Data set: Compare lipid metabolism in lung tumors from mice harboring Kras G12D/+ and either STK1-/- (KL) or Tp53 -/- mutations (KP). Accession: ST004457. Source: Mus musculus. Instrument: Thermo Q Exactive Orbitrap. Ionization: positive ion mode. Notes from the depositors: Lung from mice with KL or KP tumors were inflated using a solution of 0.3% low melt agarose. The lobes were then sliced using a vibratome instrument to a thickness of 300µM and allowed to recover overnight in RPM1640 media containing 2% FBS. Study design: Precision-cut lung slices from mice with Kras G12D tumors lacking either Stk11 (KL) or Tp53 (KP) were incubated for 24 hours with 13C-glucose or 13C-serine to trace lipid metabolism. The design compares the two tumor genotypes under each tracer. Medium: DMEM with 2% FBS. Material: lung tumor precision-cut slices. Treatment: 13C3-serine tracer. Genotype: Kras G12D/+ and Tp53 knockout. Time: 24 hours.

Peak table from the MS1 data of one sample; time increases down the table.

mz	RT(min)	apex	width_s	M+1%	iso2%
892.677	14.54	9.0e5	19	-	-
983.883	14.55	1.9e6	32	-	-
846.292	14.55	1.2e6	7	78	49
656.570	14.55	8.5e5	14	-	-
695.558	14.55	7.3e5	7	49	-
874.630	14.56	6.7e5	7	-	-
673.576	14.57	1.0e6	6	-	-
692.609	14.57	7.1e5	7	-	-
690.636	14.57	6.7e5	6	48	-
996.801	14.57	2.7e6	20	79	-
871.741	14.57	9.9e5	12	-	-
632.635	14.58	2.3e6	8	64	-
654.566	14.58	5.7e5	8	-	-
603.533	14.59	3.7e6	8	34	-
944.711	14.59	1.4e6	9	65	23
852.701	14.59	8.2e5	9	30	-
865.712	14.59	7.5e5	7	-	-
654.552	14.59	6.3e5	17	-	-
969.757	14.60	1.2e6	17	-	-
672.626	14.61	4.0e6	6	58	-
870.738	14.61	1.7e6	14	-	-
994.770	14.61	6.3e5	20	-	-
815.553	14.61	5.9e5	53	-	-
710.697	14.61	5.3e5	4	-	-
968.891	14.61	4.9e5	26	-	-
838.713	14.61	4.5e5	8	-	-
851.697	14.62	1.5e6	8	-	-
716.619	14.62	1.5e6	13	62	-
878.664	14.62	1.0e6	7	-	-
634.640	14.62	9.3e5	5	-	-
613.555	14.62	7.1e5	10	-	-
709.692	14.62	4.9e5	6	-	-
854.723	14.63	1.5e6	14	-	-
855.668	14.63	9.5e5	9	46	-
957.789	14.63	6.0e5	19	-	-
937.842	14.64	9.5e5	24	-	-
916.677	14.64	8.6e5	8	66	-
716.652	14.64	5.3e5	6	-	-
658.610	14.64	2.5e6	6	47	-
857.738	14.64	6.5e5	14	-	-
629.550	14.65	5.2e6	7	39	-
855.730	14.65	3.2e6	12	-	-
655.566	14.65	1.8e6	15	-	-
651.532	14.65	1.5e6	7	47	-
794.650	14.65	6.2e5	8	80	-
879.667	14.65	5.5e5	8	-	-
678.551	14.65	4.8e5	5	-	-
800.698	14.65	4.5e5	18	-	-
1009.896	14.66	5.2e5	5	-	-
660.614	14.67	8.8e5	38	-	-
856.735	14.68	1.6e6	11	-	-
677.547	14.68	1.1e6	5	-	-
928.797	14.68	4.9e5	14	-	-
794.572	14.68	4.6e5	46	-	-
886.822	14.69	1.3e6	29	68	-
967.888	14.69	1.0e6	24	-	-
1009.885	14.69	7.0e5	34	-	-
826.635	14.69	5.3e5	12	72	-
957.857	14.70	4.1e6	27	41	23
671.558	14.70	8.6e5	12	-	-
832.679	14.70	6.9e5	12	-	-
960.798	14.70	5.6e5	31	64	-
876.661	14.70	4.5e5	27	-	-
551.540	14.71	4.6e5	7	-	-
936.838	14.71	1.4e6	36	-	-
569.550	14.71	4.8e5	7	-	-
860.736	14.72	6.6e5	13	65	-
982.880	14.73	2.9e6	36	-	-
904.743	14.73	1.9e6	14	-	-
847.678	14.73	1.2e6	13	50	-
1005.868	14.73	1.2e6	30	-	-
754.692	14.73	9.7e5	13	51	-
1419.931	14.73	7.4e5	8	-	-
995.710	14.73	6.7e5	8	66	-
740.619	14.73	6.1e5	7	43	-
942.692	14.73	5.3e5	7	-	-
972.895	14.73	5.0e5	27	-	-
672.562	14.73	4.5e5	10	-	-
947.880	14.74	2.4e6	19	57	-
1007.874	14.74	1.6e6	24	50	-
622.577	14.74	1.3e6	13	39	-
966.884	14.74	1.3e6	37	-	-
684.626	14.74	1.0e6	8	54	-
518.369	14.74	7.9e5	45	-	-
786.637	14.74	5.6e5	10	61	-
675.612	14.74	5.2e5	9	-	-
966.849	14.74	4.9e5	42	-	-
1398.952	14.75	8.7e5	9	-	-
919.714	14.75	7.0e5	12	-	-
1414.975	14.77	1.5e6	9	-	-
816.649	14.77	7.4e5	6	64	-
1416.982	14.77	6.0e5	9	-	-
1008.896	14.77	5.0e5	49	-	-
852.765	14.78	1.4e6	15	56	26
810.791	14.78	1.0e6	23	53	-
1628.479	14.78	6.7e5	12	-	-
852.744	14.79	1.9e6	15	-	-
674.609	14.79	9.0e5	8	-	-
905.746	14.79	5.9e5	19	-	-
772.681	14.79	5.0e5	9	-	-
